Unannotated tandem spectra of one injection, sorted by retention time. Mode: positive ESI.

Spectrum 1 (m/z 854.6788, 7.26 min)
strong (>30%): 796.623 854.668
medium (5-30%): 184.072
weak (<5%): 575.525 576.526 794.624 794.661

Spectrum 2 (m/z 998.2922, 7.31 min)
strong (>30%): 998.293
medium (5-30%): 355.069 371.100 429.089 445.119 503.110 963.256
weak (<5%): 221.082 223.065 266.998 281.052 297.083 341.020 415.036 519.139 577.128 579.533 593.160 720.560 725.169

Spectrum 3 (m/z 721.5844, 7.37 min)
strong (>30%): 580.539
medium (5-30%): 579.536

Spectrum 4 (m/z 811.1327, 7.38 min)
strong (>30%): 184.073
medium (5-30%): 793.665
weak (<5%): 124.999 751.536 752.529 785.650 807.641 809.083

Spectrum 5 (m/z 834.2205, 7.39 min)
strong (>30%): 184.072 775.584 834.224
medium (5-30%): 281.053 341.018 355.070 371.102 429.090 445.120 650.585 651.588 774.579
weak (<5%): 223.062 297.083 447.097 807.633

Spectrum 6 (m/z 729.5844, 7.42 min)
strong (>30%): 337.274 338.278 392.295 393.296 588.546
medium (5-30%): 319.201 339.294 340.305 427.299 461.284 534.392 535.400 566.527 589.562
weak (<5%): 184.073 295.323 308.306 347.230 570.537 587.549 711.565 711.595

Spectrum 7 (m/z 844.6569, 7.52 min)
strong (>30%): 786.604 844.662
medium (5-30%): 184.072 785.551 788.611
weak (<5%): 197.080 661.551 682.639 827.629

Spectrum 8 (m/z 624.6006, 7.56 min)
strong (>30%): 624.606
medium (5-30%): 59.063 606.572
weak (<5%): 88.114 207.031 221.082 295.106 301.140 301.155 327.273 345.175 369.133 369.357 379.295 383.374 548.545 575.548 589.478 589.524 606.634 607.538 607.573

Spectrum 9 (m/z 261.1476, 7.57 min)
strong (>30%): 98.974 160.002
medium (5-30%): 54.986 139.998 141.003 202.113 226.191
weak (<5%): 59.066

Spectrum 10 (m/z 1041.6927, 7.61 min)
strong (>30%): 1041.696
medium (5-30%): 219.173 892.594 904.605 1006.662
weak (<5%): 456.255 468.253 486.267 570.316 620.286 670.287 674.415 696.395 726.307 726.333 752.468 788.512 811.657 825.586 892.564 1010.534 1011.043

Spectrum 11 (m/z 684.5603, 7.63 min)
strong (>30%): 339.290 667.473 684.561
medium (5-30%): 498.274 551.323 554.337 610.409 611.409 649.528 663.458 667.542
weak (<5%): 311.236 385.279 411.316 495.254 499.266 537.480 555.340 607.381 610.382 611.377 616.192

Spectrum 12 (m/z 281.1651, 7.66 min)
strong (>30%): 149.022 150.026 151.028
medium (5-30%): 206.088 207.091 281.165
weak (<5%): 121.027 122.032 123.031 205.088

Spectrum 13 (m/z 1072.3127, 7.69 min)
strong (>30%): 1072.313
medium (5-30%): 355.071 371.102 429.088 445.121 503.108 1037.275
weak (<5%): 221.082 223.062 266.997 281.050 297.083 341.018 415.042 519.139 577.125 799.186 815.220 1021.253 1068.890

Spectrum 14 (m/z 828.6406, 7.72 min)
strong (>30%): 648.628 666.638
medium (5-30%): 184.073
weak (<5%): 630.624 645.484 769.513 813.682

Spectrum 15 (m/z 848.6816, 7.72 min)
strong (>30%): 790.637
medium (5-30%): 184.072
weak (<5%): 789.675

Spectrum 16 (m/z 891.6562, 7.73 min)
strong (>30%): 809.653 891.660
medium (5-30%): 750.576
weak (<5%): 626.587 790.635 804.600

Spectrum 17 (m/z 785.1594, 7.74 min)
strong (>30%): 184.073 643.594 644.600
medium (5-30%): 185.077 186.068 605.615 622.613 623.618 642.597 643.626 726.508 780.547 782.575 783.038 783.088
weak (<5%): 587.596 602.523 760.602

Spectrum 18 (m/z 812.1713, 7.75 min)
strong (>30%): 184.072 629.551 752.591 753.556 787.673 788.679 809.653 810.656 812.167
medium (5-30%): 185.076 607.562 626.589 627.585 628.603 652.601 653.605 750.581 751.587 776.594 777.592
weak (<5%): 146.980 652.626

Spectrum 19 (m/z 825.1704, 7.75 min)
strong (>30%): 184.073 813.688 814.694
medium (5-30%): 185.076 766.547 776.598 777.602 825.160
weak (<5%): 652.603 653.605 809.657 810.653 823.023

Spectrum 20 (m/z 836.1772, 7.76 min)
strong (>30%): 652.601 653.605 776.596 777.599
medium (5-30%): 836.170

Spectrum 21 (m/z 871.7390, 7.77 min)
strong (>30%): 813.687
medium (5-30%): 184.072 871.737

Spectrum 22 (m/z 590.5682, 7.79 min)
strong (>30%): 590.572
medium (5-30%): 195.122
weak (<5%): 89.060 133.085 151.097 177.112 291.229 310.310 377.329 391.341 430.369 446.370 573.399 588.675

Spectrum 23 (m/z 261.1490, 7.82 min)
strong (>30%): 98.974 99.981 141.005 201.028 208.174 244.133
medium (5-30%): 158.993 200.056 219.049 244.119

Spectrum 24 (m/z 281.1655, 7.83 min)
strong (>30%): 149.022 150.026 151.027
medium (5-30%): 206.088 207.089 281.166
weak (<5%): 121.025 122.031 123.033 205.086

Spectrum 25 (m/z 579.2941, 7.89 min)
strong (>30%): 301.142
medium (5-30%): 579.296

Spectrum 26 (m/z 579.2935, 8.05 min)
strong (>30%): 301.141
medium (5-30%): 579.295

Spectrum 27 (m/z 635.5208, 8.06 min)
strong (>30%): 59.062 427.370 428.365 487.410 488.416 503.404 618.438
medium (5-30%): 133.092 165.092 271.211 443.357 461.358 487.432 488.444 545.456 546.492

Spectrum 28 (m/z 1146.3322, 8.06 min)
strong (>30%): 1146.331
medium (5-30%): 355.070 371.102 429.091 445.121 503.108 1111.295
weak (<5%): 221.083 223.063 266.999 281.050 295.101 297.082 341.020 415.039 519.141 577.126 651.150 741.194 889.240 1095.262 1142.677

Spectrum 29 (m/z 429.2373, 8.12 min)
strong (>30%): 165.091 429.242
medium (5-30%): 137.096 163.109 177.092 205.125 215.151 247.176 303.232 373.299 383.336 401.333 401.347 411.371
weak (<5%): 59.062 88.109 149.098 160.091 173.090 175.112 191.103 219.139

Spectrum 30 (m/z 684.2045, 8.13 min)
strong (>30%): 684.206
medium (5-30%): 341.019 355.069 429.090
weak (<5%): 147.066 207.033 221.083 266.999 281.051 295.099 324.987 400.988 415.041 475.004 489.055 616.176 638.158 666.649

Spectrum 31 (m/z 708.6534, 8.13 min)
strong (>30%): 88.113 593.511 593.542 663.470
medium (5-30%): 318.129 333.239 413.272 429.231 430.249 551.309 603.597 607.385 607.409 621.610 648.182 663.423 663.450 667.271 691.455 691.594 691.696
weak (<5%): 585.600

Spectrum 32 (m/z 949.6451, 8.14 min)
strong (>30%): 949.646
medium (5-30%): 219.174 255.138 311.198 820.494 876.553 932.625
weak (<5%): 199.075 367.270 566.367 602.326 614.342 658.386 708.365 714.443 714.486 764.436 764.475 824.628 889.616

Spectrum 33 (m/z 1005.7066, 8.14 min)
strong (>30%): 1005.711
medium (5-30%): 219.174 255.139 311.200 820.489 876.558 932.622
weak (<5%): 199.077 367.267 423.322 423.340 602.311 614.311 658.395 708.370 764.418 764.448 988.675 988.750 988.795

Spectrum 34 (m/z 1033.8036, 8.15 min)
strong (>30%): 643.530
medium (5-30%): 413.266 642.578

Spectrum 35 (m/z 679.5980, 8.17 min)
strong (>30%): 59.062
medium (5-30%): 369.364 581.523 581.558 602.591 603.594 619.158 619.196 661.565 662.444 677.483 677.518

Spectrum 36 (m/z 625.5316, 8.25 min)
strong (>30%): 59.062 257.116
medium (5-30%): 221.080 222.082 607.579 607.594
weak (<5%): 88.110 147.064

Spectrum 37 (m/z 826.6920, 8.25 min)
strong (>30%): 815.705
medium (5-30%): 184.073 654.606 778.612 816.724
weak (<5%): 279.158 419.363 475.425 548.504 632.639 654.636 767.591 779.620 783.579

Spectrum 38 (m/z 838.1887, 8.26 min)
strong (>30%): 654.618 655.621 778.611 779.614
medium (5-30%): 838.184

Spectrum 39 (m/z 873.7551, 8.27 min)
strong (>30%): 815.701
medium (5-30%): 184.072 786.611

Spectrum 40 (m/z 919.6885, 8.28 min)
strong (>30%): 837.684 919.688
medium (5-30%): 778.612
weak (<5%): 184.073 654.622 859.605

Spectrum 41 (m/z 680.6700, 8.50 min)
strong (>30%): 663.455 680.669
medium (5-30%): 59.062 495.268 551.329 607.393
weak (<5%): 264.267 439.202 604.605 622.612 662.649 678.493

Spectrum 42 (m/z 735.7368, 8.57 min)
strong (>30%): 735.737
medium (5-30%): 88.112 630.623 648.621
weak (<5%): 59.062 184.074 264.268 451.215 648.651

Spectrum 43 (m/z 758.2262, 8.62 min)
strong (>30%): 758.225
medium (5-30%): 281.051 341.017 355.071 415.037 429.089 503.109
weak (<5%): 147.065 184.073 207.031 221.082 266.999 295.104 326.966 741.185 755.808

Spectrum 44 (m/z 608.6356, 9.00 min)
strong (>30%): 608.633
medium (5-30%): 268.298 340.361 590.624
weak (<5%): 59.060 83.086 149.027 177.109 184.069 205.086 286.303 286.319 301.147 313.153 413.266 442.859 573.550 590.674 591.533 591.563 591.602

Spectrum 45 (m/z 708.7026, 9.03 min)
strong (>30%): 708.698
medium (5-30%): 59.062
weak (<5%): 88.112 368.337 385.342 386.351 407.321 409.332 411.353 593.519 603.521 603.540 614.615 632.638 690.678 691.486 691.631 691.736

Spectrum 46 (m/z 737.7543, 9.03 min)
strong (>30%): 737.752
medium (5-30%): 88.112 579.536 632.631 650.650 702.580 720.581
weak (<5%): 59.062 179.002 264.267 431.279 432.290 449.289 614.637 632.659 650.621 677.522 684.559 684.592 720.503 720.528 720.663

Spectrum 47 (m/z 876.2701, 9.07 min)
strong (>30%): 876.272
weak (<5%): 59.062 184.074 185.080 788.632 789.595 789.624 816.556 873.469 873.517

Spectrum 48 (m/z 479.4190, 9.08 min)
strong (>30%): 88.112
medium (5-30%): 89.115

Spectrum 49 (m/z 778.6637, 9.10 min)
strong (>30%): 743.624 778.659
medium (5-30%): 221.047 473.330 617.180 725.608 761.637
weak (<5%): 209.011 237.041 461.291 489.324 491.335 579.539 637.560 701.581 713.572 731.585 760.653

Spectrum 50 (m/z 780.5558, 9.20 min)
strong (>30%): 780.557
medium (5-30%): 597.485 721.486 745.628
weak (<5%): 184.073 221.050 222.049 223.048 239.041 473.320 474.329 475.332 478.319 493.355 575.511 639.566 715.571 727.622 733.604 744.463 763.629 763.668

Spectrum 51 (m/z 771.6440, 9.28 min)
strong (>30%): 352.215 431.289 640.629 711.568
medium (5-30%): 59.062 114.091 219.177 264.263 491.300 535.526 553.543 611.881 612.882 651.507 664.382 706.458 736.495 736.517 753.568 753.598 754.512
weak (<5%): 706.487

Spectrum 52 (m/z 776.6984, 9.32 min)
strong (>30%): 640.626 675.665
medium (5-30%): 88.111 119.026 716.581 759.733 759.768
weak (<5%): 102.091 118.084 118.966 360.354 385.279 445.192 616.177 635.547 680.624 716.471 716.483 758.731 759.699

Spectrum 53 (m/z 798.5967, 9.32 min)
strong (>30%): 391.286 798.596
medium (5-30%): 149.023 167.034 279.161 680.625
weak (<5%): 88.111 113.130 261.150 408.306 408.327 738.607 780.709 780.753

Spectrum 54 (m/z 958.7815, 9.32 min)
strong (>30%): 680.623 958.778
medium (5-30%): 301.141

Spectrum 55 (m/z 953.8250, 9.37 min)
strong (>30%): 640.634 675.665
medium (5-30%): 205.083 279.160 360.351 658.640 846.558
weak (<5%): 59.063 149.022 680.611 876.612 936.698

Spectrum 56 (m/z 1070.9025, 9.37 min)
strong (>30%): 413.268 680.624 1070.897
weak (<5%): 663.464

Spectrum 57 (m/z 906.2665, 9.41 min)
strong (>30%): 906.263
medium (5-30%): 355.070 429.089
weak (<5%): 207.031 221.083 281.051 295.103 341.018 369.122 415.037 489.056 503.109 577.127 651.146 889.238 903.369

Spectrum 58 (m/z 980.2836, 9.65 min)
strong (>30%): 980.284
medium (5-30%): 281.052 355.072 429.090 503.110
weak (<5%): 147.065 207.032 221.084 295.103 341.019 369.123 415.037 725.164 963.250 977.155

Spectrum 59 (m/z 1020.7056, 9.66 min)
strong (>30%): 1002.875 1020.717
medium (5-30%): 59.062
weak (<5%): 264.268 301.141 584.559 602.589 651.318 652.319 837.775 837.812 935.674 943.801 960.604 961.795 985.809 1018.041 1018.071

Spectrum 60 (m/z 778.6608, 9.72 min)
strong (>30%): 743.625 778.669
medium (5-30%): 221.047 473.330 725.630 761.636
weak (<5%): 237.040 461.296 489.327 491.346 522.521 725.594 731.595 760.640 760.764

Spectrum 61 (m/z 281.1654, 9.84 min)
strong (>30%): 149.022 150.026 151.028
medium (5-30%): 206.088 207.092 281.166
weak (<5%): 121.028 122.032 123.033 205.085

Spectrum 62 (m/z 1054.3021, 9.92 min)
strong (>30%): 1054.304
medium (5-30%): 281.052 355.071 429.091 503.110
weak (<5%): 147.065 207.032 221.084 295.104 341.018 369.124 415.038 489.060 577.131 799.187 1021.245 1037.277 1050.934

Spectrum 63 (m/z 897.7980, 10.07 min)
strong (>30%): 599.505 600.508 880.750
medium (5-30%): 597.488 598.493 601.520 602.523 862.738
weak (<5%): 263.236 337.272 550.491 551.495 552.498 574.493 576.505 577.509 578.515 623.499 624.499 626.522 894.909

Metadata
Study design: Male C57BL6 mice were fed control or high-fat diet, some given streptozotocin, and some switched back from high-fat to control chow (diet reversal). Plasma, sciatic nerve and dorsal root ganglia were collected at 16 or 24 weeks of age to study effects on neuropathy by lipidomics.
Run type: pooled QC
Title: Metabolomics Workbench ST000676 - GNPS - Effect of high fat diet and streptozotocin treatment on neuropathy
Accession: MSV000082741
